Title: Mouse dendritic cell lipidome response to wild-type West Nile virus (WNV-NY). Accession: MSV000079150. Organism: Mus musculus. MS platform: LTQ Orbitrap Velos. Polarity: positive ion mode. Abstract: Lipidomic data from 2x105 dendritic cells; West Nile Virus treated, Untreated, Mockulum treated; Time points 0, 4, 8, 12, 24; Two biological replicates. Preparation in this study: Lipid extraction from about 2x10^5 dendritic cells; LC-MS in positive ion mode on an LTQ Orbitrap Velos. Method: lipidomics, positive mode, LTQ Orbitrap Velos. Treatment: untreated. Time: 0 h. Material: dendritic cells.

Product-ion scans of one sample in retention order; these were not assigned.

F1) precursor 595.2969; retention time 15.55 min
mz <- c(393.272, 407.076, 481.334, 503.296, 539.199, 540.228, 563.290, 565.297, 577.365, 578.265)
intensity <- c(352, 633, 459, 302, 10000, 434, 344, 616, 1587, 757)

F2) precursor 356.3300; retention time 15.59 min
mz <- c(195.126, 199.074, 231.990, 285.011, 286.013, 287.010, 318.244, 333.752)
intensity <- c(1288, 1900, 1292, 3604, 10000, 4030, 2633, 1268)

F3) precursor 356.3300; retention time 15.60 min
mz <- c(256.192, 267.988, 269.025, 296.347, 300.133, 311.239, 326.116, 327.122, 338.247, 339.227)
intensity <- c(5225, 2744, 2234, 3289, 3945, 9292, 3335, 2050, 5449, 10000)

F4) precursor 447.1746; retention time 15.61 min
mz <- c(135.118, 149.038, 217.101, 241.065, 297.128, 315.139, 391.111, 418.166, 447.174)
intensity <- c(449, 564, 10000, 455, 3137, 889, 563, 971, 9941)

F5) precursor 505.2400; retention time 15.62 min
mz <- c(217.101, 218.104, 219.106, 353.191, 354.194, 355.197, 369.187, 448.177, 449.180, 505.244)
intensity <- c(3193, 2837, 1268, 289, 543, 966, 757, 1897, 4519, 10000)

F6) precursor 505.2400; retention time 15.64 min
mz <- c(217.069, 218.069, 354.209, 355.176, 369.186, 447.268, 448.220, 449.192, 449.954)
intensity <- c(1027, 727, 713, 496, 331, 2094, 10000, 9038, 311)

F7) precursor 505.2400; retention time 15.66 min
mz <- c(217.079, 218.072, 354.215, 355.191, 369.193, 447.225, 448.207, 449.193)
intensity <- c(787, 684, 701, 653, 358, 1503, 8477, 10000)

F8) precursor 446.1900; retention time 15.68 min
mz <- c(241.162, 335.175, 353.162, 361.090, 417.146)
intensity <- c(1332, 1322, 751, 1547, 10000)

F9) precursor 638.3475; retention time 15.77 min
mz <- c(147.118, 337.027, 338.030, 393.091, 394.094, 470.126, 525.186, 526.189, 581.248, 582.252)
intensity <- c(888, 3645, 1654, 4238, 3452, 1178, 1855, 6279, 1768, 10000)

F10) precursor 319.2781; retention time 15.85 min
mz <- c(133.059, 151.047, 263.132, 273.262, 283.258, 287.242, 291.176, 301.162, 302.209, 303.144)
intensity <- c(1929, 5645, 1197, 2298, 2052, 2694, 1422, 10000, 4288, 1147)

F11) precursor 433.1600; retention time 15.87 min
mz <- c(98.985, 147.118, 161.134, 215.145, 223.054, 245.000, 279.117, 321.032, 377.095, 433.159)
intensity <- c(646, 1990, 233, 328, 499, 3054, 337, 1107, 1648, 10000)

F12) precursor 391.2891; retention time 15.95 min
mz <- c(113.075, 148.940, 166.963, 261.097, 279.121, 335.109, 345.154, 346.252, 373.259, 374.184)
intensity <- c(3647, 8462, 1564, 2244, 10000, 556, 768, 516, 3665, 1023)

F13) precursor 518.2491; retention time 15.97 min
mz <- c(455.419, 463.144, 473.324, 474.301, 483.340, 488.256, 499.683, 501.133, 507.110, 509.899)
intensity <- c(1497, 586, 1707, 596, 920, 498, 575, 10000, 487, 539)

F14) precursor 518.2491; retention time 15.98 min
mz <- c(434.531, 455.371, 461.514, 462.522, 463.328, 473.422, 483.253, 500.238, 501.279, 509.998)
intensity <- c(434, 1942, 353, 530, 364, 1285, 606, 1556, 10000, 323)

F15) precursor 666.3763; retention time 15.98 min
mz <- c(271.209, 279.117, 335.180, 433.158, 453.128, 509.190, 565.253, 621.316)
intensity <- c(676, 951, 1152, 378, 525, 4019, 1571, 10000)

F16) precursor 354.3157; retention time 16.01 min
mz <- c(103.076, 116.055, 119.072, 163.135, 182.982, 190.803, 222.209, 285.013, 294.187, 318.242)
intensity <- c(10000, 1105, 867, 787, 625, 616, 540, 715, 582, 762)

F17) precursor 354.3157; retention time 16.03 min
mz <- c(103.103, 175.137, 267.068, 282.275, 296.227, 298.238, 308.206, 326.129, 336.306, 337.302)
intensity <- c(9141, 4778, 1968, 707, 1252, 1152, 754, 914, 10000, 6299)

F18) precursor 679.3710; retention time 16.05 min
mz <- c(320.341, 351.180, 381.093, 382.229, 533.472, 603.702, 643.510, 661.444, 662.363, 663.209)
intensity <- c(1137, 1021, 1088, 2651, 1082, 1209, 1343, 2815, 10000, 1194)

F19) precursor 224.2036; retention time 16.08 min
mz <- c(152.077, 164.993, 167.210, 168.159, 178.082, 189.136, 196.218, 206.264, 207.168, 208.127)
intensity <- c(839, 966, 1131, 727, 685, 3652, 1854, 9053, 10000, 1610)

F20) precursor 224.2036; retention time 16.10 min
mz <- c(124.149, 137.121, 164.079, 168.007, 178.108, 182.210, 189.168, 197.123, 206.179, 208.080)
intensity <- c(1492, 1028, 1306, 1180, 1030, 1205, 2346, 787, 10000, 7124)

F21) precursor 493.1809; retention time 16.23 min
mz <- c(147.118, 163.017, 181.028, 260.995, 337.027, 369.187, 393.091, 449.153, 493.181)
intensity <- c(1707, 344, 1212, 10000, 2639, 1639, 3867, 5542, 550)

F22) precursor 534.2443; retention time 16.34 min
mz <- c(449.154, 471.527, 488.405, 489.430, 515.621, 516.522, 517.258, 518.022)
intensity <- c(1219, 318, 322, 395, 349, 2202, 10000, 366)

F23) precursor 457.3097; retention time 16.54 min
mz <- c(98.097, 99.101, 156.140, 157.143, 399.254)
intensity <- c(782, 320, 10000, 5884, 474)

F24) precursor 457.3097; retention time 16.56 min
mz <- c(156.122, 157.159, 385.281, 399.276, 411.395, 412.362, 421.303, 425.172, 439.330, 440.347)
intensity <- c(6729, 4517, 598, 10000, 2505, 529, 631, 544, 4075, 1334)

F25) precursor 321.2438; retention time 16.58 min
mz <- c(156.107, 233.142, 235.153, 249.191, 261.234, 265.052, 275.225, 289.338, 303.320, 304.203)
intensity <- c(1227, 10000, 753, 341, 395, 2646, 488, 1311, 3164, 983)

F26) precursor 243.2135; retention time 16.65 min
mz <- c(131.104, 135.051, 159.148, 161.139, 173.131, 183.118, 187.166, 201.192, 211.081, 225.198)
intensity <- c(2368, 7651, 10000, 3635, 7290, 1813, 8525, 6284, 1764, 6592)

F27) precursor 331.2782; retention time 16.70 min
mz <- c(231.114, 248.194, 253.002, 255.078, 271.303, 275.122, 303.259, 313.254, 314.255, 315.220)
intensity <- c(1369, 3079, 5452, 4195, 2144, 3080, 1694, 10000, 6264, 2187)

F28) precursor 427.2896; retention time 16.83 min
mz <- c(219.102, 313.290, 315.191, 321.308, 329.224, 381.301, 391.367, 409.390)
intensity <- c(672, 361, 10000, 442, 1185, 679, 472, 2200)

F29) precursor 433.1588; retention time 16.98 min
mz <- c(98.985, 147.118, 189.165, 215.145, 223.054, 245.000, 279.117, 321.032, 377.095, 433.158)
intensity <- c(338, 951, 174, 187, 278, 1704, 265, 714, 1164, 10000)

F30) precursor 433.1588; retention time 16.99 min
mz <- c(215.133, 223.012, 245.005, 279.063, 320.987, 323.009, 335.220, 377.125, 415.226, 416.346)
intensity <- c(1127, 953, 1260, 3137, 4282, 630, 1126, 10000, 708, 396)

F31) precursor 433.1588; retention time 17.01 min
mz <- c(215.098, 223.086, 244.958, 279.082, 321.006, 322.988, 335.184, 377.133, 415.366, 416.330)
intensity <- c(1249, 1028, 1384, 3213, 4089, 681, 861, 10000, 812, 573)

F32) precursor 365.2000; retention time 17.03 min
mz <- c(267.061, 293.190, 305.227, 309.144, 319.323, 333.294, 337.292, 346.411, 347.325, 348.300)
intensity <- c(3320, 3037, 2103, 2225, 2395, 2434, 2146, 1984, 10000, 3756)

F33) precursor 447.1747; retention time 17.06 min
mz <- c(176.990, 215.101, 241.168, 259.008, 271.205, 279.108, 335.110, 361.091, 391.134, 417.187)
intensity <- c(2130, 1163, 2908, 1002, 1572, 1390, 5928, 2463, 10000, 4526)

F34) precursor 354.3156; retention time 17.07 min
mz <- c(103.076, 153.914, 171.195, 190.955, 285.012, 291.041, 323.922)
intensity <- c(10000, 744, 712, 890, 1329, 3645, 837)

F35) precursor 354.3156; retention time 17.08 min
mz <- c(103.079, 175.123, 267.102, 280.312, 296.221, 298.262, 309.336, 318.392, 336.278, 337.197)
intensity <- c(6938, 4250, 1802, 3459, 1721, 3298, 2366, 1710, 10000, 7451)

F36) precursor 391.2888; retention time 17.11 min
mz <- c(113.099, 148.990, 166.994, 261.215, 279.169, 335.067, 336.078, 355.352, 361.214, 373.287)
intensity <- c(2974, 7534, 1422, 1754, 7690, 10000, 919, 848, 2085, 4487)

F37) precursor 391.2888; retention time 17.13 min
mz <- c(113.108, 149.029, 167.006, 223.058, 261.121, 279.109, 319.259, 335.023, 361.156, 373.186)
intensity <- c(3196, 6289, 1365, 1376, 1586, 8633, 800, 10000, 1381, 3389)

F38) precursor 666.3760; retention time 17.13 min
mz <- c(271.208, 279.117, 335.180, 433.158, 453.127, 509.190, 565.254, 621.316)
intensity <- c(621, 872, 1017, 470, 660, 3857, 1479, 10000)

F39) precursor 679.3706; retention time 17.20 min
mz <- c(266.081, 335.300, 366.269, 488.436, 551.459, 563.042, 621.729, 635.436, 661.553, 662.594)
intensity <- c(3503, 3159, 4800, 2325, 2933, 2356, 7200, 3467, 10000, 6552)

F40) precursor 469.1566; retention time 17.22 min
mz <- c(235.072, 375.252, 383.119, 397.335, 401.165, 413.075, 423.371, 439.248, 451.312, 452.355)
intensity <- c(737, 895, 2474, 797, 652, 984, 466, 10000, 4248, 4285)

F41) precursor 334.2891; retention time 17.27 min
mz <- c(116.054, 159.082, 183.032, 223.054, 234.159, 241.064, 278.214, 305.036, 316.268, 317.250)
intensity <- c(1964, 9313, 1550, 10000, 1669, 8651, 3376, 5892, 3031, 9496)

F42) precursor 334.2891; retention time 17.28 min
mz <- c(159.195, 223.035, 241.082, 278.319, 280.330, 298.334, 302.283, 305.031, 316.296, 317.301)
intensity <- c(1196, 5059, 1040, 1879, 6920, 2144, 1355, 7359, 10000, 7667)

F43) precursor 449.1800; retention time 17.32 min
mz <- c(177.004, 335.059, 336.078, 337.053, 362.123, 391.133, 392.119, 393.106, 418.169, 419.187)
intensity <- c(3697, 1684, 2364, 1606, 3621, 2502, 10000, 8923, 7474, 2237)

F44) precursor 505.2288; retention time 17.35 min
mz <- c(335.967, 445.537, 449.302, 460.805, 473.308, 474.378, 487.253, 488.412, 489.152, 496.729)
intensity <- c(970, 936, 1476, 873, 1207, 804, 10000, 7480, 1259, 897)

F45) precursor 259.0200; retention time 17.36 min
mz <- c(117.011, 145.103, 147.022, 159.119, 161.134, 165.033, 173.134, 198.994, 229.005, 241.198)
intensity <- c(5549, 1042, 3402, 1869, 1215, 2163, 1031, 1198, 10000, 1375)

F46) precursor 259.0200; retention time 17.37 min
mz <- c(145.028, 147.034, 157.058, 159.067, 161.150, 173.115, 185.084, 199.087, 228.923, 241.141)
intensity <- c(712, 325, 554, 2141, 486, 1002, 659, 559, 1649, 10000)

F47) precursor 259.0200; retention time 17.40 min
mz <- c(145.111, 157.145, 159.136, 161.161, 173.113, 185.124, 199.184, 213.194, 229.079, 241.216)
intensity <- c(1053, 380, 2158, 617, 889, 744, 559, 359, 1345, 10000)

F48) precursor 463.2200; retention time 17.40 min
mz <- c(275.011, 351.042, 407.106)
intensity <- c(1798, 770, 10000)

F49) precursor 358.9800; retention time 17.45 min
mz <- c(116.054, 229.975, 239.971, 283.039, 358.984)
intensity <- c(4688, 2969, 388, 337, 10000)

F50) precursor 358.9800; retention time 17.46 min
mz <- c(191.144, 211.874, 283.118, 287.817, 299.238, 313.296, 327.241, 340.279, 341.211, 342.330)
intensity <- c(2258, 4361, 3270, 1826, 1886, 3022, 1584, 6301, 10000, 2923)

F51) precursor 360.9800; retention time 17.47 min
mz <- c(116.054, 117.058, 118.050, 229.975, 230.978, 231.973, 241.969, 285.037, 305.097, 360.981)
intensity <- c(5112, 364, 378, 667, 188, 2568, 325, 298, 169, 10000)

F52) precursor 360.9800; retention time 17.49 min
mz <- c(116.084, 117.070, 213.999, 285.003, 297.245, 305.139, 315.260, 319.183, 329.161, 343.299)
intensity <- c(3116, 1681, 2676, 1628, 1952, 10000, 1808, 2205, 3620, 5975)

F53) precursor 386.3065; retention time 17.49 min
mz <- c(103.852, 135.985, 262.085, 293.078, 311.086, 370.088, 386.301)
intensity <- c(433, 431, 768, 520, 10000, 889, 4156)

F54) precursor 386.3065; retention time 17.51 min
mz <- c(241.269, 260.242, 281.127, 305.280, 323.325, 331.272, 333.218, 341.267, 368.204, 369.211)
intensity <- c(1135, 806, 919, 1039, 2646, 5156, 815, 4207, 5342, 10000)

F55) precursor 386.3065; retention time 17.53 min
mz <- c(241.223, 260.312, 299.340, 323.247, 326.250, 331.184, 340.755, 341.386, 368.278, 369.260)
intensity <- c(1155, 1121, 1487, 2278, 1663, 3540, 1255, 3206, 7451, 10000)

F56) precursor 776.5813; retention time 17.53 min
mz <- c(97.066, 99.081, 111.082, 115.076, 117.092, 155.108, 157.124, 175.135, 233.176)
intensity <- c(2109, 971, 533, 10000, 8145, 850, 724, 2441, 611)

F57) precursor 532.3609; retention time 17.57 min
mz <- c(319.112, 375.176, 431.239, 487.302, 532.360)
intensity <- c(319, 9492, 10000, 4153, 747)

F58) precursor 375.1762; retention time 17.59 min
mz <- c(263.050, 264.054, 319.114, 320.117, 375.177)
intensity <- c(9531, 900, 10000, 1282, 3293)

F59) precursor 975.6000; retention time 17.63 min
mz <- c(319.092, 375.153, 376.171, 377.185, 431.222, 432.202, 433.208, 487.288, 488.304, 489.313)
intensity <- c(1121, 3867, 4805, 1780, 3374, 4893, 1993, 5288, 10000, 5410)

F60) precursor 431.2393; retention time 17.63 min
mz <- c(263.050, 319.113, 375.176)
intensity <- c(3586, 10000, 8262)

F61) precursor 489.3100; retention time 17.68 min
mz <- c(263.038, 319.116, 320.116, 321.118, 375.173, 376.180, 377.182, 431.227, 433.245)
intensity <- c(567, 326, 1814, 2338, 1366, 5942, 10000, 404, 992)

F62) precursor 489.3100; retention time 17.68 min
mz <- c(376.189, 377.184, 431.414, 432.301, 433.253)
intensity <- c(761, 1175, 333, 2917, 10000)

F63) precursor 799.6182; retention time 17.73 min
mz <- c(184.167, 277.233, 312.317, 313.361, 375.173, 487.414, 488.354, 512.447, 598.098, 783.346)
intensity <- c(605, 519, 2092, 10000, 659, 840, 1372, 865, 1344, 906)

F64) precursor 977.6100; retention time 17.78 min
mz <- c(375.169, 376.162, 377.153, 378.146, 432.225, 433.252, 488.327, 489.284, 490.300, 491.312)
intensity <- c(3782, 6997, 5698, 3831, 5190, 4207, 8467, 10000, 8438, 3682)

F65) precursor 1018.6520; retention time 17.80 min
mz <- c(531.369, 532.408, 586.432, 799.453, 962.511, 963.479, 992.371)
intensity <- c(10000, 7207, 356, 701, 702, 501, 726)

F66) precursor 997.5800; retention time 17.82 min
mz <- c(509.330, 510.334, 511.323)
intensity <- c(5610, 10000, 5850)

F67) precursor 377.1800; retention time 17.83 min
mz <- c(263.050, 264.053, 265.055, 319.113, 320.116, 321.118, 377.182)
intensity <- c(2637, 8511, 10000, 318, 3386, 7529, 1450)

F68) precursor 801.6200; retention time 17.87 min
mz <- c(203.216, 219.189, 313.323, 315.249, 727.609, 745.687, 746.501, 758.417, 783.506, 784.706)
intensity <- c(1383, 10000, 2235, 1198, 1032, 3562, 1648, 921, 1757, 2440)

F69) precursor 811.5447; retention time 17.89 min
mz <- c(290.214, 319.112, 375.176, 431.239, 487.302)
intensity <- c(525, 614, 10000, 5845, 1159)

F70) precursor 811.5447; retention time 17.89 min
mz <- c(277.317, 290.216, 294.250, 307.224, 325.258, 375.181, 431.246, 486.706, 487.347)
intensity <- c(336, 1575, 395, 376, 2352, 1443, 3179, 579, 10000)

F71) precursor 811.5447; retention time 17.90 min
mz <- c(290.265, 294.294, 307.325, 325.232, 375.193, 431.259, 487.332)
intensity <- c(1423, 435, 344, 2119, 1532, 3228, 10000)

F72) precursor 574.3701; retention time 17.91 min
mz <- c(143.971, 158.119, 210.863, 297.806, 323.332, 364.258, 365.330, 375.176, 431.239, 487.302)
intensity <- c(380, 776, 340, 357, 432, 385, 366, 10000, 9751, 2451)

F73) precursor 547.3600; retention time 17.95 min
mz <- c(298.939, 301.151, 320.398, 364.338, 375.164, 431.207, 432.242, 532.297)
intensity <- c(2736, 2500, 2440, 2442, 10000, 2844, 4501, 2475)

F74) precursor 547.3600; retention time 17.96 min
mz <- c(432.243, 487.335, 488.418, 529.315, 530.464)
intensity <- c(352, 10000, 2365, 374, 450)

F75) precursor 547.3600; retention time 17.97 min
mz <- c(432.243, 487.413, 488.260, 491.388, 529.343)
intensity <- c(301, 10000, 2744, 387, 589)

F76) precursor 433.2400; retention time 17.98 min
mz <- c(98.985, 147.118, 210.952, 223.054, 245.000, 279.120, 321.032, 321.118, 377.094, 377.181)
intensity <- c(5390, 5566, 998, 1743, 10000, 1091, 3547, 1275, 6727, 4292)

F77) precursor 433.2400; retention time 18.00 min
mz <- c(215.070, 223.025, 245.033, 279.083, 321.046, 322.894, 376.340, 377.157)
intensity <- c(786, 608, 489, 1277, 2820, 659, 1980, 10000)

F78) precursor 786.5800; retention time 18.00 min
mz <- c(184.075, 198.962, 227.202, 282.282, 375.177, 431.234, 434.317, 658.439, 712.828, 731.228)
intensity <- c(10000, 1857, 8965, 4973, 4817, 4272, 1643, 1848, 1731, 3450)

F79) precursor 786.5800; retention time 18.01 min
mz <- c(227.220, 282.302, 298.215, 299.222, 300.258, 487.269, 488.324, 731.222, 768.457, 769.515)
intensity <- c(616, 6138, 7148, 10000, 5801, 2363, 1406, 1077, 561, 2484)

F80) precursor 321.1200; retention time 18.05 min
mz <- c(263.050, 264.053, 265.055, 321.118)
intensity <- c(403, 3909, 10000, 3486)

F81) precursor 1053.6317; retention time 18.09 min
mz <- c(509.439, 543.624, 567.379, 569.499, 683.257, 913.709, 995.629, 997.755, 998.714, 1053.634)
intensity <- c(2910, 2732, 4937, 3276, 6826, 2549, 2922, 3298, 3101, 10000)

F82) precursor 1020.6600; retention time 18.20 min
mz <- c(467.432, 532.459, 533.360, 534.388, 849.641, 902.551, 929.549, 965.609, 985.975, 993.207)
intensity <- c(2260, 10000, 8285, 4698, 3930, 2432, 2979, 5062, 6079, 5814)

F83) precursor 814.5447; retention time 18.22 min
mz <- c(433.345, 487.569, 488.404, 489.326, 490.412, 503.209, 628.479, 759.548, 796.496, 797.503)
intensity <- c(6558, 4707, 10000, 7251, 3918, 7012, 3772, 5098, 5708, 3523)

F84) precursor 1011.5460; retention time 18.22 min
mz <- c(543.261, 843.356, 899.417, 955.482, 1011.544)
intensity <- c(193, 204, 1063, 4365, 10000)

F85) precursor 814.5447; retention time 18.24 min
mz <- c(328.362, 376.333, 478.453, 488.491, 489.450, 490.384, 503.191, 629.749, 651.476, 758.465)
intensity <- c(2859, 4463, 3047, 3828, 10000, 5957, 5757, 2773, 2793, 2742)

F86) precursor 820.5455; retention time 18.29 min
mz <- c(263.239, 280.266, 319.112, 375.176, 431.238, 487.301)
intensity <- c(615, 1500, 596, 10000, 6294, 1310)

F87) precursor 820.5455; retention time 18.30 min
mz <- c(245.193, 263.239, 280.260, 316.219, 334.233, 375.201, 431.297, 487.306, 488.012)
intensity <- c(703, 1078, 3865, 1056, 10000, 1537, 3113, 9521, 404)

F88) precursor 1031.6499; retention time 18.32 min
mz <- c(95.021, 356.380, 375.159, 431.231, 665.156, 887.914, 919.390, 975.452)
intensity <- c(720, 803, 912, 872, 730, 919, 3053, 10000)

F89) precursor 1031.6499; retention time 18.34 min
mz <- c(529.143, 545.261, 919.516, 974.954, 975.588, 976.451, 977.085, 1013.741, 1014.553)
intensity <- c(505, 306, 442, 779, 10000, 2374, 369, 853, 305)

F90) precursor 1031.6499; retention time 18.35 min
mz <- c(528.356, 919.405, 974.376, 975.481, 976.476, 1013.656, 1014.685)
intensity <- c(306, 476, 752, 10000, 1608, 682, 310)

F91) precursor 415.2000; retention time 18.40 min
mz <- c(227.000, 285.049, 303.161, 341.142, 359.162, 361.203, 379.410, 397.291, 398.351, 406.181)
intensity <- c(518, 414, 687, 413, 10000, 418, 441, 2812, 565, 570)

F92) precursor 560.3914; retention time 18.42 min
mz <- c(319.112, 375.176, 431.238)
intensity <- c(1241, 10000, 2561)

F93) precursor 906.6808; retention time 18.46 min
mz <- c(233.141, 291.202, 349.279, 407.264, 465.385, 523.373, 581.445, 639.574, 888.682, 889.654)
intensity <- c(1711, 1534, 2040, 1368, 984, 940, 551, 506, 855, 10000)

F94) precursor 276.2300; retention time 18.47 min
mz <- c(99.082, 105.071, 131.087, 145.103, 149.134, 159.119, 171.119, 185.134, 241.198, 259.209)
intensity <- c(664, 4676, 1727, 4195, 1018, 1089, 664, 917, 1974, 10000)

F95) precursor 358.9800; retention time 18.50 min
mz <- c(116.054, 229.975, 239.971, 283.039, 358.984)
intensity <- c(4744, 3047, 430, 381, 10000)

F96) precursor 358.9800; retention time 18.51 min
mz <- c(172.205, 191.084, 211.950, 275.277, 283.140, 287.203, 303.073, 339.991, 341.287, 342.301)
intensity <- c(1167, 1196, 2966, 1070, 2263, 1172, 10000, 2435, 3574, 2504)

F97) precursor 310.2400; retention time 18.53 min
mz <- c(181.139, 237.021, 255.162, 256.254, 275.236, 278.164, 292.288, 293.272)
intensity <- c(3462, 10000, 449, 842, 523, 390, 2386, 3140)

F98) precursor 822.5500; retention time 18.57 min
mz <- c(280.266, 375.176, 376.177, 377.180, 431.239, 432.242, 433.246, 487.302, 488.303, 489.313)
intensity <- c(1846, 7603, 1406, 393, 10000, 1444, 1120, 3608, 885, 407)

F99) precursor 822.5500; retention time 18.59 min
mz <- c(263.233, 280.231, 334.302, 335.316, 336.240, 375.143, 431.264, 487.332, 488.345, 489.436)
intensity <- c(908, 4504, 1562, 1510, 5815, 1658, 3440, 10000, 2052, 1482)

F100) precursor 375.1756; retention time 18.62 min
mz <- c(263.050, 319.113, 375.176)
intensity <- c(4131, 10000, 6763)

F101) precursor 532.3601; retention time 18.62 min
mz <- c(319.112, 375.176, 431.239, 487.301)
intensity <- c(1270, 10000, 3303, 549)

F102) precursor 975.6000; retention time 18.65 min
mz <- c(319.119, 375.158, 376.165, 377.264, 431.187, 432.228, 433.297, 487.358, 488.313, 489.299)
intensity <- c(942, 4739, 4783, 1973, 3318, 5752, 1614, 5044, 10000, 4961)

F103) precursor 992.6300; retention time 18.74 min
mz <- c(319.180, 397.156, 431.396, 487.445, 507.262, 894.214, 957.869, 960.103, 964.597, 984.249)
intensity <- c(4451, 5069, 10000, 6617, 6935, 6791, 4340, 3176, 4499, 4853)

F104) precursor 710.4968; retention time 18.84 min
mz <- c(224.120, 431.295, 487.254, 653.466, 654.325)
intensity <- c(10000, 1069, 5654, 388, 1898)

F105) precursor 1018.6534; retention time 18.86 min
mz <- c(531.322, 532.404, 539.703, 550.186, 991.699, 1018.654)
intensity <- c(10000, 9209, 389, 333, 366, 1052)

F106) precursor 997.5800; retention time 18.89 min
mz <- c(509.270, 510.293, 511.311, 512.226)
intensity <- c(5093, 10000, 6548, 336)

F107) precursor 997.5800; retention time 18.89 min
mz <- c(509.337, 510.341, 511.313)
intensity <- c(5693, 10000, 5396)

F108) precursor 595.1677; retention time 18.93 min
mz <- c(215.167, 271.223, 279.128, 335.214, 389.041, 407.026, 483.102, 509.145, 539.169, 565.208)
intensity <- c(496, 1076, 1522, 3677, 886, 743, 1727, 1112, 10000, 6357)

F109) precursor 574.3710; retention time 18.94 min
mz <- c(105.877, 319.109, 375.175, 376.176, 431.239, 432.227, 444.822, 487.301, 489.988, 537.006)
intensity <- c(479, 483, 10000, 693, 7935, 545, 487, 2783, 525, 604)

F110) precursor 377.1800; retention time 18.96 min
mz <- c(263.049, 264.053, 265.055, 319.111, 320.116, 321.118, 377.182)
intensity <- c(1246, 4521, 5625, 444, 4026, 10000, 4319)

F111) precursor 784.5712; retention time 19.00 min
mz <- c(245.240, 263.289, 280.240, 281.258, 298.281, 298.918, 487.322, 728.496, 766.531)
intensity <- c(387, 503, 442, 641, 10000, 455, 1214, 4734, 3987)

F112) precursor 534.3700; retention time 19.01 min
mz <- c(431.271, 432.261, 433.240, 487.451, 488.351, 489.307)
intensity <- c(584, 2268, 980, 1213, 10000, 5151)

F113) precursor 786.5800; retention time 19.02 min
mz <- c(184.075, 264.243, 282.284, 337.122, 338.127, 375.160, 375.176, 406.821, 483.517, 657.431)
intensity <- c(10000, 1643, 1613, 2913, 2939, 1488, 1593, 1237, 1241, 1290)

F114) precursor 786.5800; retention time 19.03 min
mz <- c(282.237, 298.261, 299.275, 300.259, 487.506, 488.285, 729.767, 730.591, 768.618, 769.553)
intensity <- c(2468, 6934, 7432, 3926, 998, 1412, 2756, 10000, 6187, 1053)

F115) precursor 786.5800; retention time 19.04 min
mz <- c(282.255, 298.223, 299.240, 300.225, 487.428, 488.414, 489.369, 729.593, 730.516, 768.597)
intensity <- c(1675, 6216, 7461, 2603, 790, 1033, 774, 2095, 10000, 5498)

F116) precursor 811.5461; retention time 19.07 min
mz <- c(133.087, 184.075, 290.212, 291.235, 319.111, 325.287, 375.176, 376.166, 431.237, 487.299)
intensity <- c(909, 674, 568, 652, 704, 768, 10000, 889, 7002, 1500)

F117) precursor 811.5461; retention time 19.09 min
mz <- c(262.206, 277.232, 290.158, 294.230, 325.224, 375.149, 431.254, 487.274, 793.432, 794.598)
intensity <- c(988, 584, 2446, 1373, 10000, 947, 2874, 9224, 727, 1823)

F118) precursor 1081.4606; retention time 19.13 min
mz <- c(263.098, 319.281, 375.194, 431.224, 487.279, 595.345)
intensity <- c(1062, 2272, 4512, 3621, 10000, 1432)
